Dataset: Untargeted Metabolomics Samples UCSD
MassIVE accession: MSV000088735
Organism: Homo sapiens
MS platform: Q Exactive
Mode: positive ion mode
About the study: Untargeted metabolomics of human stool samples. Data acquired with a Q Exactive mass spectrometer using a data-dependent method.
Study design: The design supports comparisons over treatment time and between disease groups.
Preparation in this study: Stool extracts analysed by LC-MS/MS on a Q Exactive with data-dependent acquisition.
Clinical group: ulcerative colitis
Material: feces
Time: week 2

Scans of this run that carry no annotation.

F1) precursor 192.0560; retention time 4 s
87.092 4
107.960 6
128.019 5
149.014 15
151.029 100
152.032 5
153.027 15
167.024 9
169.040 57
171.038 6
179.035 9

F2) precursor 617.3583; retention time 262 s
124.076 7
166.086 24
180.102 88
291.171 12
303.170 54
309.184 8
313.180 10
315.196 6
327.195 100
328.199 24
329.211 88
492.274 59
493.279 28
494.289 27

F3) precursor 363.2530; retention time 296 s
69.070 66
71.049 63
81.070 90
93.070 79
95.086 65
105.070 86
107.085 83
109.101 60
119.086 63
121.101 82
131.086 68
133.102 83
145.101 100
151.097 74

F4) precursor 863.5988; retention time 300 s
80.948 9
413.266 24
414.270 7
471.308 6
473.324 100
474.327 23

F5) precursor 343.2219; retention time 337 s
81.070 2
105.034 30
163.075 46
164.079 5
231.097 6
303.241 10
343.222 100

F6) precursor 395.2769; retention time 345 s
81.070 10
83.086 8
86.097 16
89.060 9
91.890 8
91.892 14
95.086 13
109.102 12
119.086 9
123.081 7
132.102 14
147.117 14
355.015 9
395.277 100

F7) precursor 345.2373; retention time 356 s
345.194 1
345.238 100
345.273 1
345.281 1

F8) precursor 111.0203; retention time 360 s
77.999 24
87.004 100
88.004 71
89.002 31
96.009 6
97.010 21
98.007 7

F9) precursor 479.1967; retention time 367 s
81.070 5
90.977 5
109.101 5
165.091 100
205.123 7
317.245 12
343.222 16
345.237 8

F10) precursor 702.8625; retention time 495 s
90.977 51
91.891 5
158.964 53
226.952 100
294.939 5
362.927 9

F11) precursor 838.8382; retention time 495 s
90.977 38
157.920 4
158.964 59
193.877 4
226.951 100
242.924 5
362.928 10
430.913 10
491.168 4
497.038 4

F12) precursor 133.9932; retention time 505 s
51.940 28
62.024 17
64.928 38
71.029 89
80.035 13
83.037 12
83.930 21
89.002 25
90.001 100
91.001 27
99.006 35
105.954 11
119.957 27
123.965 39

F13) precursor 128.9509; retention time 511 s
77.999 38
86.006 7
87.004 100
111.968 5
113.964 64

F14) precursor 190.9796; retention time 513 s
82.014 6
100.024 11
103.956 5
105.963 54
107.960 13
110.009 28
121.966 20
123.965 20
128.020 100
146.030 11
148.977 6
149.953 21
166.988 6
167.963 6

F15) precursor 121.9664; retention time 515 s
56.965 27
61.008 4
62.929 11
70.013 53
79.018 100
88.023 26
121.966 16
